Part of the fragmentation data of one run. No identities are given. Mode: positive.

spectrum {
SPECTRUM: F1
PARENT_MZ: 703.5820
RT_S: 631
mz	intensity
121.9670	5.33
124.0874	13.04
131.9618	5.01
132.1024	4.18
144.9826	14.88
146.9807	7.86
200.2382	11.14
247.1685	3.99
265.2535	8.01
270.3169	13.65
273.0960	8.42
274.2751	4.38
297.2795	37.40
298.2830	7.89
553.5189	6.05
575.5016	18.73
576.5057	8.12
579.5354	39.72
580.5386	15.81
601.5170	100.00
602.5213	42.21
603.5206	9.89
622.0297	31.20
623.0301	3.94
625.4810	11.25
626.4844	4.96
627.4959	7.03
659.4775	4.14
}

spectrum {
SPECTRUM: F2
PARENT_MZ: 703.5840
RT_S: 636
mz	intensity
121.9664	6.60
124.0876	17.38
131.9621	7.02
132.1023	6.83
143.9593	7.07
144.9826	19.08
146.9801	8.39
200.2378	12.17
203.0653	5.51
265.2530	5.20
270.3168	12.40
273.0960	8.54
274.2755	7.70
297.2802	22.92
520.5095	6.30
538.5200	13.59
539.5226	5.79
575.5001	9.96
579.5349	30.71
580.5394	11.19
601.5167	100.00
602.5210	44.73
603.5237	7.62
622.0297	30.40
625.4810	13.81
627.4958	13.92
628.4997	6.44
703.5850	23.41
}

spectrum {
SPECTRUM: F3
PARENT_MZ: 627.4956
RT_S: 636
mz	intensity
560.5030	9.69
561.5057	2.06
625.3977	5.99
625.4807	91.85
627.4951	100.00
}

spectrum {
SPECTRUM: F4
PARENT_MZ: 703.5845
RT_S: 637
mz	intensity
90.9769	7.76
121.9667	9.89
124.0870	23.60
131.9617	9.47
132.1025	9.72
143.9599	9.62
144.9825	24.68
146.9802	12.62
158.9647	9.20
200.2377	20.37
226.9524	8.17
270.3157	17.30
273.0952	12.30
274.2741	9.74
297.2796	24.07
575.4987	13.65
579.5350	30.69
580.5403	13.23
587.5037	8.25
601.5170	100.00
602.5204	44.43
603.5233	8.73
622.0297	52.20
623.0327	7.57
625.4827	14.70
627.4949	18.79
628.4987	8.65
703.5851	66.26
}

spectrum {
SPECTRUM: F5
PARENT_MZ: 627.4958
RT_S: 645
mz	intensity
90.9769	13.66
121.9663	18.96
124.0871	46.75
131.9622	19.53
132.1025	14.87
143.9598	19.63
144.9827	51.71
146.9810	26.98
158.9651	25.59
185.1153	11.72
200.2383	33.28
203.0654	11.29
216.9227	16.09
217.1067	12.04
226.9527	31.23
247.1677	13.59
270.3169	32.62
273.0944	25.68
274.2761	16.78
357.2806	11.30
587.5009	100.00
588.5057	40.65
601.5177	43.58
602.5214	19.14
622.0293	67.38
623.0317	11.65
625.4791	15.76
627.4946	31.71
}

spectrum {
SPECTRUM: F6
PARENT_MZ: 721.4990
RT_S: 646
mz	intensity
301.2141	5.19
419.2528	8.06
420.2593	3.04
428.2921	2.25
587.4935	2.66
653.5125	6.77
675.4926	100.00
676.4976	42.50
677.4971	13.44
678.5052	3.23
}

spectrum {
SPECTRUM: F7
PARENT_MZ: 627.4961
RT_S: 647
mz	intensity
90.9775	30.13
121.9664	26.83
124.0875	71.24
131.9625	28.78
132.1025	30.86
143.9601	32.45
144.9826	81.45
146.9807	41.11
158.9647	31.79
171.0994	19.89
185.1139	25.66
200.2379	44.70
203.0643	17.96
216.9232	29.37
226.9520	48.61
247.1660	18.69
270.3166	57.32
273.0953	39.84
274.2751	29.81
357.2802	28.78
361.2354	17.25
587.5024	86.38
588.5043	37.65
601.5178	63.67
602.5214	33.03
622.0303	100.00
625.4804	19.10
627.4971	48.78
}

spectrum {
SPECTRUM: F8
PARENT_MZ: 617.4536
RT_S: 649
mz	intensity
290.9295	2.44
291.9455	2.98
321.2415	3.78
331.9488	2.57
362.3404	3.21
393.9693	7.21
413.9840	4.45
415.9736	3.81
455.9901	5.21
475.9922	4.03
477.9847	6.83
540.0038	19.12
558.0153	6.54
562.5247	2.92
614.4700	3.21
615.5020	4.51
615.5782	2.70
617.4521	100.00
}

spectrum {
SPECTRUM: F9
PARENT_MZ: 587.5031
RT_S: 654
mz	intensity
299.1397	13.76
300.1444	3.86
305.2432	3.50
319.2639	3.28
320.2670	2.60
585.4962	3.34
587.5003	100.00
}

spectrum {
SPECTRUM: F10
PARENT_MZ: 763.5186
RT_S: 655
mz	intensity
101.0718	100.00
595.4815	9.25
617.4521	5.61
747.6958	4.97
760.5588	7.34
761.5750	15.62
}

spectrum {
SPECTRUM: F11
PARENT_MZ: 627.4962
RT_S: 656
mz	intensity
331.1033	2.78
331.2210	3.76
333.2431	1.77
355.0723	1.75
624.0352	4.91
625.0331	2.63
625.3891	11.55
625.4794	43.95
625.5814	1.51
627.4971	100.00
}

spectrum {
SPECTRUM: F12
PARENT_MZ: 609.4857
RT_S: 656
mz	intensity
133.1012	5.25
259.1704	4.89
316.2388	53.32
607.4772	10.79
609.4852	100.00
}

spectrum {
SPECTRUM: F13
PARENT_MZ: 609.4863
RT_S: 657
mz	intensity
109.1041	3.11
262.2547	4.23
316.2365	30.08
317.2411	8.99
318.2485	2.64
607.4719	7.40
609.4855	100.00
}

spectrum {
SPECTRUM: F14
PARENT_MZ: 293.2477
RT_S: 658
mz	intensity
90.9772	35.55
121.9663	38.57
123.9645	15.59
124.0877	82.71
125.0837	14.33
131.9622	34.40
132.1020	42.11
133.9607	16.85
143.9589	42.11
144.9827	100.00
146.9804	43.33
158.1544	15.62
158.9636	42.41
165.1128	17.82
171.0995	20.15
184.9860	21.61
185.1147	31.76
200.2376	50.29
203.0645	22.81
213.1462	14.58
216.9223	24.40
217.1059	20.06
226.9519	52.29
247.1669	21.07
270.3165	54.10
273.0951	48.39
274.2758	41.94
293.2477	21.36
}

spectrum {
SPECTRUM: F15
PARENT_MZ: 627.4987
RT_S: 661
mz	intensity
158.9657	4.10
331.0998	5.98
355.0704	6.09
624.0259	7.98
625.3074	5.34
625.3911	34.62
625.4771	12.35
627.4965	100.00
}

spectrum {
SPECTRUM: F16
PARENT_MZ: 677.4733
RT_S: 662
mz	intensity
90.9769	17.21
121.9667	37.87
124.0874	66.60
131.9625	28.66
132.1021	34.77
133.9607	20.83
143.9596	30.08
144.9821	90.62
146.9810	48.27
158.9648	25.98
171.0993	19.42
185.1156	28.25
200.2379	53.37
203.0652	25.61
217.1048	26.56
226.9520	20.32
247.1668	15.64
270.3167	47.53
273.0962	52.29
274.2744	28.66
293.2486	43.58
317.1194	21.91
587.5016	25.07
609.4869	69.78
610.4906	31.05
622.0287	100.00
623.0326	15.60
667.4423	22.85
}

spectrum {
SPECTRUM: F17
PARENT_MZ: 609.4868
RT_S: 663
mz	intensity
90.9774	25.42
121.9663	38.11
123.9645	19.01
124.0872	90.67
131.9624	39.26
132.1028	38.72
133.9603	18.60
143.9596	39.55
144.9826	100.00
145.9552	17.57
146.9809	45.34
158.9640	26.25
161.9700	17.71
184.9858	19.75
185.1157	27.93
200.2377	56.49
203.0646	25.49
217.1051	24.40
226.9525	21.26
247.1673	17.41
270.3158	52.05
273.0954	48.39
274.2740	39.36
293.2487	47.88
317.1211	20.34
405.2620	23.11
587.5036	32.67
609.4854	90.62
}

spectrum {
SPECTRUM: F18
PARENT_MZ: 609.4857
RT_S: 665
mz	intensity
90.9765	26.39
103.9557	17.11
121.9665	34.06
124.0874	77.15
131.9622	43.38
132.1023	35.03
133.9609	20.04
143.9592	36.30
144.9826	100.00
146.9805	45.65
158.9648	37.84
166.0989	16.39
171.0995	30.52
184.9865	21.69
185.1150	27.51
200.2382	52.93
203.0645	27.81
217.1056	17.64
226.9526	38.55
247.1688	20.21
270.3163	45.29
273.0952	52.49
274.2739	36.18
293.2479	40.99
317.1219	21.52
361.2347	17.25
587.5013	23.73
609.4859	92.19
}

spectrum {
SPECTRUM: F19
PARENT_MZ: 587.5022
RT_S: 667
mz	intensity
90.9766	28.15
121.9668	34.81
123.9646	19.13
124.0873	76.22
131.9625	35.72
132.1024	35.91
133.9606	22.13
143.9593	35.47
144.9823	100.00
145.9546	16.92
146.9805	47.34
158.1549	18.66
158.9640	51.71
171.0993	23.35
184.9864	27.08
185.1152	32.93
200.2377	50.83
203.0646	31.71
216.9231	24.74
217.1060	21.72
226.9515	50.49
247.1677	24.71
270.3160	53.03
273.0949	59.33
274.2738	36.99
293.2480	24.40
317.1208	18.36
405.2608	18.79
}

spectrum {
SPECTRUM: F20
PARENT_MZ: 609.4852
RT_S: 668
mz	intensity
90.9771	37.35
121.9663	34.77
123.9644	22.33
124.0873	75.68
131.9622	38.53
132.1026	30.66
143.9599	47.05
144.9823	100.00
145.9554	16.98
146.9815	42.31
158.9644	55.96
161.9708	19.38
171.1002	18.91
184.9861	21.25
185.1153	27.73
200.2375	59.47
203.0648	21.72
216.9233	32.79
217.1056	23.95
226.9524	59.81
256.2996	17.42
270.3172	48.36
273.0940	57.08
274.2747	35.69
317.1210	21.68
405.2594	17.54
607.4691	17.22
609.4864	37.38
}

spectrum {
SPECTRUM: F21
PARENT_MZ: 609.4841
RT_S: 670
mz	intensity
90.9769	40.77
121.9666	26.68
124.0874	62.60
131.9620	35.67
132.1022	36.13
133.9602	17.80
143.9593	41.67
144.9824	100.00
146.9817	42.09
158.9647	55.96
161.9700	18.18
171.0996	19.37
184.9850	24.00
185.1153	29.08
200.2385	44.80
203.0650	22.90
216.9232	27.59
217.1044	20.07
226.9519	62.01
247.1672	19.62
270.3170	43.16
273.0947	48.66
274.2746	37.57
317.1226	18.81
361.2352	19.98
589.5184	19.78
607.4684	27.17
609.4839	20.20
}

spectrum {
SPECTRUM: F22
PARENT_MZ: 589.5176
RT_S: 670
mz	intensity
300.1394	3.74
319.2594	4.83
321.2788	3.25
586.4972	3.29
587.4064	3.12
587.5054	18.84
587.5520	24.44
589.5153	100.00
}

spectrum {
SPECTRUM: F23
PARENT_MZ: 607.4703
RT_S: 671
mz	intensity
90.9771	45.07
121.9662	30.22
123.9650	19.87
124.0878	57.18
131.9621	23.69
132.1022	31.98
133.9603	16.88
143.9591	33.54
144.9825	100.00
146.9811	35.21
158.9644	64.70
161.9699	17.18
171.0999	18.79
184.9861	16.77
185.1161	27.51
190.9026	15.54
200.2390	42.31
203.0634	21.37
216.9235	30.86
217.1054	18.29
226.9516	65.77
270.3151	38.65
273.0948	54.05
274.2757	25.42
361.2358	19.84
405.2619	18.90
589.5182	15.58
607.4720	22.75
}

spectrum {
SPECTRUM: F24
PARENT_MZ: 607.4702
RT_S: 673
mz	intensity
90.9767	45.68
103.9558	19.75
121.9665	43.24
123.9642	20.14
124.0871	74.46
131.9621	43.31
132.1024	37.65
143.9595	42.58
144.9826	100.00
145.9541	19.82
146.9809	47.56
158.9639	79.05
161.9696	19.58
171.0994	25.95
184.9865	20.35
185.1155	28.93
190.9021	20.67
200.2376	50.68
203.0641	22.24
216.9239	43.33
217.1044	23.08
226.9518	89.99
243.8841	19.23
270.3162	47.05
273.0947	63.48
274.2738	34.64
317.1220	22.57
607.4673	25.78
}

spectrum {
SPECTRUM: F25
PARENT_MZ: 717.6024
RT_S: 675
mz	intensity
90.9769	45.39
121.9661	35.01
123.9646	20.19
124.0873	74.02
131.9618	33.81
132.1026	31.23
133.9596	19.41
143.9593	48.61
144.9826	100.00
146.9811	43.77
158.9650	68.80
171.0997	28.59
184.9861	23.33
185.1150	34.69
200.2378	37.99
203.0646	21.15
216.9228	30.49
217.1054	24.13
226.9519	67.09
243.8846	19.96
270.3170	34.59
273.0949	55.81
274.2753	35.06
317.1212	22.52
566.5516	28.10
607.4725	25.73
622.0292	85.30
717.6024	23.22
}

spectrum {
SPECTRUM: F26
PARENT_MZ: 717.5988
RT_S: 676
mz	intensity
90.9769	51.42
121.9667	35.57
124.0872	82.57
131.9621	30.40
132.1027	40.26
143.9598	51.95
144.9829	100.00
145.9556	18.43
146.9803	49.85
158.9646	82.76
184.9858	21.66
185.1155	33.15
200.2387	54.83
203.0644	21.41
216.9227	36.79
217.1051	21.30
226.9521	81.35
247.1673	17.69
270.3171	42.02
273.0955	56.79
274.2745	29.69
317.1211	24.38
361.2357	18.66
559.5186	25.83
566.5522	28.42
607.4692	18.64
622.0295	82.96
717.6001	63.96
}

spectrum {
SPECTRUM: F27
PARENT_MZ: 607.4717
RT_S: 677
mz	intensity
604.3889	3.18
605.4056	6.93
607.4675	100.00
}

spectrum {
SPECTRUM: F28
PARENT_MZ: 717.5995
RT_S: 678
mz	intensity
90.9776	47.02
121.9663	31.76
124.0873	75.10
131.9619	35.84
132.1028	34.30
143.9594	42.02
144.9824	95.36
145.9548	20.09
146.9810	43.53
158.9648	72.17
184.9853	24.38
185.1157	28.27
190.9026	22.52
200.2385	50.88
203.0647	26.03
216.9225	34.84
226.9520	81.25
270.3176	47.68
273.0951	54.30
274.2756	32.54
317.1221	20.21
361.2372	22.49
537.5349	32.37
559.5175	100.00
560.5188	38.21
607.4714	25.95
622.0286	78.61
717.6013	93.55
}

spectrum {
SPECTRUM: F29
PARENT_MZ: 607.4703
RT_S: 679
mz	intensity
605.4050	7.48
607.4689	100.00
}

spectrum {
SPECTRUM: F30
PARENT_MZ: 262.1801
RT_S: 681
mz	intensity
90.9771	53.71
103.9555	15.89
121.9665	37.33
123.9654	13.81
124.0872	76.37
131.9623	38.53
132.1026	28.74
133.9601	23.25
143.9592	39.87
144.9824	100.00
145.9550	23.50
146.9806	47.14
158.1561	14.50
158.9648	76.27
161.9686	20.35
165.1140	14.27
166.0978	17.65
171.1005	26.90
184.9863	24.66
185.1157	30.76
200.2383	50.20
203.0646	30.76
216.9236	35.03
217.1044	22.69
226.9523	79.44
243.8855	16.46
247.1661	18.84
256.2999	14.00
}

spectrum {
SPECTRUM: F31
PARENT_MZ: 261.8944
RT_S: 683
mz	intensity
90.9770	47.29
121.9665	34.18
123.9646	16.27
124.0878	77.39
125.0851	12.29
128.1072	13.49
131.9618	35.96
132.1023	41.94
133.9608	13.18
143.9596	48.80
144.9826	100.00
145.9548	21.61
146.9811	43.07
158.1532	12.48
158.9645	83.20
161.9709	19.73
165.1138	17.64
171.0998	20.45
184.9859	21.42
185.1153	25.22
190.9026	15.64
200.2386	49.02
203.0648	28.96
216.9244	31.03
217.1052	19.36
226.9521	79.79
243.8850	15.59
247.1664	16.14
}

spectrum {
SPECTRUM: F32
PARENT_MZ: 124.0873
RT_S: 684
mz	intensity
80.9491	16.30
90.9773	73.05
103.9552	25.39
121.9664	43.70
124.0875	100.00
}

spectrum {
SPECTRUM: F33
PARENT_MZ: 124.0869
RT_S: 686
mz	intensity
80.9489	13.15
90.9772	63.72
103.9549	13.56
121.9667	40.14
124.0874	100.00
}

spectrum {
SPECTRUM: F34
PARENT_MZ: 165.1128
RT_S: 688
mz	intensity
90.9769	66.50
103.9570	16.11
121.9661	48.32
123.9644	19.60
124.0870	90.82
125.0862	11.38
128.1075	13.01
131.9622	42.31
132.1023	43.92
133.9594	20.18
138.1032	11.21
140.9959	11.11
143.9597	62.30
144.9827	100.00
145.9554	18.42
146.9807	50.63
158.1548	13.81
158.9648	91.11
161.9696	29.79
165.1135	13.76
}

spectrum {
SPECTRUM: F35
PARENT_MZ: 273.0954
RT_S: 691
mz	intensity
90.9769	53.08
121.9664	35.96
123.9653	14.60
124.0875	77.54
131.9621	37.96
132.1026	38.48
133.9603	20.37
143.9596	50.29
144.9826	100.00
145.9546	15.73
146.9812	47.53
158.9647	62.74
161.9702	18.30
165.1138	18.10
166.0989	15.43
171.1004	29.32
184.9860	26.51
185.1156	30.05
190.9029	16.13
200.2378	46.26
203.0655	23.89
216.9235	21.53
217.1045	19.49
226.9523	79.35
243.8850	14.45
247.1673	20.46
270.3167	41.36
273.0954	65.33
}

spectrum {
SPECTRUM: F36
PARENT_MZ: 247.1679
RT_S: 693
mz	intensity
90.9770	56.88
121.9665	36.96
124.0873	83.11
131.9617	40.21
132.1027	49.05
133.9605	17.42
143.9595	41.89
144.9823	100.00
145.9548	18.58
146.9810	52.44
158.1546	14.28
158.9641	66.70
161.9697	21.47
166.0996	21.29
171.0994	28.83
184.9857	27.15
185.1154	42.04
186.2220	17.36
190.9014	14.65
200.2380	44.04
203.0645	27.91
213.1463	16.69
216.9232	21.51
217.1059	26.81
226.9520	80.52
230.2486	14.71
243.8841	18.88
247.1660	18.63
}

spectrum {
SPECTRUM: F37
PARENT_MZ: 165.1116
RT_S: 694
mz	intensity
86.0974	13.01
90.9775	53.71
103.9560	10.86
121.9663	33.52
123.9644	17.48
124.0872	75.20
128.1064	10.41
131.9620	36.89
132.1024	45.51
133.9608	20.64
140.9961	12.02
143.9595	48.71
144.9825	100.00
145.9549	14.21
146.9810	38.35
150.1029	13.02
158.1540	12.07
158.9649	88.82
161.9708	21.96
165.1144	15.32
}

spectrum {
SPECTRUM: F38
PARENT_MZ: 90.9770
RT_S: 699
mz	intensity
90.9774	100.00
}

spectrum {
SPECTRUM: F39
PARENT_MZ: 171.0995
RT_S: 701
mz	intensity
90.9772	63.38
103.9558	17.15
121.9666	41.41
123.9639	16.43
124.0874	96.29
125.0838	12.70
128.1078	14.84
131.9613	34.23
132.1030	44.31
133.9614	19.79
143.9601	47.07
144.9826	100.00
145.9548	19.10
146.9813	57.71
158.1543	20.45
158.9647	78.47
161.9704	18.96
165.1139	14.78
166.1008	18.85
171.0996	36.69
}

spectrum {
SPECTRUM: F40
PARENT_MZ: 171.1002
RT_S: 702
mz	intensity
90.9767	59.57
103.9558	10.72
121.9665	41.43
123.9647	19.62
124.0877	93.95
125.0851	14.22
128.1080	12.88
131.9616	43.55
132.1026	55.13
133.9606	13.92
143.9592	47.68
144.9824	100.00
145.9557	21.22
146.9809	51.95
158.1558	18.93
158.9649	72.75
161.9704	21.45
163.9656	10.83
165.1132	13.88
166.0984	17.80
171.1006	30.57
}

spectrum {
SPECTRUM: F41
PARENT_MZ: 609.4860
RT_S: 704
mz	intensity
90.9771	48.75
121.9661	49.76
123.9640	20.15
124.0875	100.00
131.9618	35.23
132.1026	51.03
143.9598	54.64
144.9829	87.94
146.9809	49.88
158.9647	79.30
165.1119	21.17
171.1003	39.38
184.9856	22.34
185.1158	45.26
200.2388	58.59
203.0643	41.65
217.1055	30.57
226.9521	76.32
270.3159	51.81
273.0950	85.35
274.2739	46.04
301.0767	25.07
309.1320	18.58
317.1241	23.14
361.2368	32.79
405.2610	23.51
599.4974	18.93
609.4879	25.93
}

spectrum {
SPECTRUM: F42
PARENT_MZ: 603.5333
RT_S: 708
mz	intensity
319.2594	11.99
600.5092	8.74
601.5156	9.01
603.5314	100.00
}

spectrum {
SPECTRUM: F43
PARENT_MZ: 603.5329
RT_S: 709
mz	intensity
90.9770	59.57
121.9669	43.58
123.9646	21.30
124.0875	94.58
131.9617	40.19
132.1025	66.60
133.9605	19.98
143.9594	39.79
144.9828	100.00
145.9550	22.63
146.9811	52.73
158.9645	82.76
161.9713	24.35
171.1002	33.50
184.9861	28.61
185.1156	41.14
200.2391	58.94
203.0647	35.13
217.1053	28.83
226.9525	59.62
243.8844	19.73
270.3167	43.65
273.0951	77.34
274.2755	24.48
317.1231	32.69
361.2356	31.10
405.2632	26.68
603.5330	61.96
}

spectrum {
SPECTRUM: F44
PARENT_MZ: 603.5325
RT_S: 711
mz	intensity
90.9766	51.22
121.9668	35.35
124.0876	89.75
128.1069	21.28
131.9624	38.50
132.1031	48.05
143.9596	45.26
144.9828	86.33
145.9548	24.65
146.9806	49.54
158.1554	19.24
158.9646	67.19
171.0995	38.33
184.9857	26.27
185.1158	46.51
200.2385	49.71
203.0650	28.81
213.1466	20.03
217.1057	23.72
226.9525	65.82
262.1810	19.10
270.3168	41.63
273.0950	86.43
274.2767	35.67
317.1248	25.46
361.2356	18.93
405.2631	19.74
603.5332	100.00
}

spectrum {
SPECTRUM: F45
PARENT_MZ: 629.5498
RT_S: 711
mz	intensity
319.2628	6.15
320.2634	7.57
355.0708	3.27
626.3942	13.37
626.5278	6.95
627.3862	3.63
627.5258	5.64
629.5502	100.00
}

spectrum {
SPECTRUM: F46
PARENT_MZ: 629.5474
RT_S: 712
mz	intensity
90.9774	34.01
121.9665	23.79
124.0872	68.31
131.9630	22.31
132.1026	34.69
143.9593	24.96
144.9825	71.44
146.9813	25.54
158.9646	33.30
171.0991	16.17
184.9856	13.16
185.1152	29.30
200.2382	37.08
203.0645	25.44
217.1059	19.71
226.9519	45.90
262.1813	13.84
270.3172	25.73
273.0948	59.42
274.2749	17.11
297.2800	13.46
317.1212	19.92
361.2351	16.99
405.2621	14.18
603.5335	100.00
604.5385	40.67
622.0294	49.93
629.5516	15.43
}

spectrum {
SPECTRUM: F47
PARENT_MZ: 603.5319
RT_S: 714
mz	intensity
90.9771	27.42
121.9660	15.84
123.9650	12.47
124.0875	45.39
128.1072	10.58
131.9621	14.14
132.1028	28.98
143.9594	21.13
144.9825	51.03
146.9805	19.53
158.9645	35.74
165.1138	12.34
171.1005	10.97
185.1158	22.78
200.2383	33.72
203.0657	19.87
217.1057	16.43
226.9523	35.62
262.1798	11.58
270.3166	18.49
273.0957	41.48
274.2735	15.78
297.2816	11.61
317.1227	16.65
361.2367	13.00
405.2630	14.69
581.5528	11.16
603.5331	100.00
}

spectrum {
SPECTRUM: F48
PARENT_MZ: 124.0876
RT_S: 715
mz	intensity
90.9775	67.92
103.9564	14.64
121.9668	39.79
124.0875	100.00
}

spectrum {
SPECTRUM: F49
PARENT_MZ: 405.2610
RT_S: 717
mz	intensity
293.1364	5.18
405.2618	100.00
}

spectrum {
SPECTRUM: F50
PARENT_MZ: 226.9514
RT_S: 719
mz	intensity
80.9486	12.76
90.9772	53.56
121.9668	28.96
123.9651	13.85
124.0874	79.39
125.0853	10.24
128.1078	13.34
131.9623	31.45
132.1025	25.22
133.9606	12.87
143.9598	19.46
144.9827	71.44
145.9545	11.01
146.9803	38.21
158.9649	100.00
165.1120	12.16
166.0985	17.08
171.1001	19.08
184.9855	11.80
185.1151	27.00
190.9035	19.24
200.2375	29.86
203.0651	29.54
213.1445	11.15
216.9228	43.55
217.1063	15.49
218.9206	14.38
226.9522	97.56
}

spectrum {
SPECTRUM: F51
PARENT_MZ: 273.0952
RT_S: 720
mz	intensity
90.9770	44.19
121.9671	26.93
123.0916	10.25
123.9647	17.98
124.0872	65.14
125.0873	10.89
128.1080	10.48
131.9623	24.35
132.1026	26.78
133.9608	14.45
143.9603	19.86
144.9825	79.88
146.9811	43.97
158.9648	89.60
165.1139	13.48
166.0988	11.10
171.1004	25.68
185.1151	27.59
190.9026	20.00
200.2383	27.59
203.0637	29.44
216.9230	49.22
217.1068	20.59
218.9209	14.55
226.9524	100.00
262.1805	12.34
270.3159	24.88
273.0960	32.40
}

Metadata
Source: Homo sapiens
MS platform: maXis
Preparation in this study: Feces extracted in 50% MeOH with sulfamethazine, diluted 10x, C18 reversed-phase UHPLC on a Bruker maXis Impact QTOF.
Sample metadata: extract: 50% methanol; treatment: no buffer; material: feces; method: C18 RP-UHPLC, Bruker maXis Impact; clinical group: HIV infection with opioid and methamphetamine addiction
Data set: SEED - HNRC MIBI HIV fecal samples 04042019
